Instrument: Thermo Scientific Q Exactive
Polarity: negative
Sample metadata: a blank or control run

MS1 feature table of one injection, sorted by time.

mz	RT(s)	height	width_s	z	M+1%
214.029	252	6.4e4	5	-	-
199.097	252	6.2e4	6	-	-
226.122	252	6.0e4	2	-	-
303.013	252	5.8e4	6	-	-
124.040	252	5.8e4	11	-	-
285.147	252	5.3e4	2	-	-
287.063	252	4.5e4	3	-	-
243.123	252	4.2e4	5	-	-
138.031	252	4.2e4	11	-	-
271.101	252	4.1e4	3	-	-
268.049	252	4.1e4	4	-	-
203.129	252	3.7e4	4	-	-
245.139	252	3.7e4	5	-	-
111.045	252	3.4e4	196	-	-
153.031	252	3.3e4	16	-	-
224.068	252	1.1e5	5	-	-
113.036	252	9.4e4	26	-	-
263.045	252	6.7e4	5	-	-
311.022	252	6.3e4	3	-	-
206.082	252	5.2e4	4	-	-
150.056	252	5.0e4	4	-	-
127.051	252	4.0e4	26	-	-
197.081	252	3.5e4	4	-	-
125.024	252	3.4e4	8	-	-
112.947	252	3.2e4	30	-	-
136.040	253	9.9e4	5	-	-
275.045	253	8.9e4	4	-	-
276.978	253	4.7e4	12	-	-
229.144	253	4.4e4	10	-	-
463.063	253	3.1e4	2	-	-
301.051	253	1.2e5	5	-	-
330.919	253	1.2e5	16	1	29
217.012	253	1.2e5	7	-	-
309.192	253	9.8e4	3	-	-
145.041	253	9.0e4	5	-	-
313.238	253	7.7e4	5	-	-
117.004	253	7.2e4	14	-	-
108.046	253	5.6e4	6	-	-
303.048	253	3.7e4	4	-	-
96.028	253	3.5e4	4	-	-
253.075	253	3.5e4	2	-	-
150.887	253	1.1e5	5	-	-
94.030	253	9.2e4	213	-	-
137.892	253	8.8e4	5	-	-
250.166	253	4.3e4	3	-	-
154.881	253	3.5e4	3	-	-
132.900	254	1.0e5	6	-	-
152.884	254	1.0e5	6	-	-
160.015	254	3.5e4	54	-	-
473.218	254	2.7e4	13	-	-
375.181	254	8.1e4	5	-	-
298.138	254	7.7e4	6	-	-
312.908	254	7.0e4	4	-	-
205.054	254	5.2e4	6	-	-
323.117	254	4.4e4	4	-	-
210.842	254	4.3e4	2	-	-
268.801	254	4.0e4	2	-	-
314.905	254	3.1e4	5	-	-
212.887	255	5.1e4	4	-	-
214.884	255	5.0e4	5	-	-
148.040	255	3.9e4	37	-	-
207.069	255	3.7e4	6	-	-
197.093	255	4.3e4	13	-	-
120.949	255	3.9e4	57	-	-
388.878	255	2.4e4	1	-	-
341.182	255	5.4e4	5	-	-
251.037	255	3.7e4	5	-	-
256.851	255	2.9e4	30	-	-
385.208	255	2.9e4	5	-	-
283.027	255	2.6e4	6	-	-
194.906	256	1.4e5	36	-	-
209.934	256	3.0e4	5	-	-
210.931	256	9.2e4	11	-	-
76.959	256	8.8e4	68	-	-
134.918	256	5.2e4	57	-	-
132.921	257	7.2e4	54	-	-
140.934	257	4.1e4	91	-	-
133.052	257	2.8e4	4	-	-
195.906	257	2.6e4	16	-	-
158.046	257	2.4e4	12	-	-
208.082	257	2.3e4	15	-	-
118.952	258	1.0e5	69	-	-
155.064	258	3.0e4	5	-	-
250.981	258	4.8e4	16	-	-
310.046	258	3.1e4	8	-	-
116.072	258	2.6e4	5	-	-
140.919	258	2.5e4	4	-	-
121.041	258	2.4e4	3	-	-
94.951	259	6.4e4	13	-	-
221.067	259	3.1e4	16	-	-
158.962	259	2.4e4	31	-	-
230.916	259	2.4e4	16	-	-
124.004	259	3.0e4	66	-	-
99.022	259	2.1e4	6	-	-
316.880	260	3.5e4	27	-	-
138.031	260	2.2e4	4	-	-
248.895	260	2.7e4	19	-	-
121.052	260	2.4e4	14	-	-
339.927	260	2.3e4	5	-	-
286.890	261	2.6e4	18	-	-
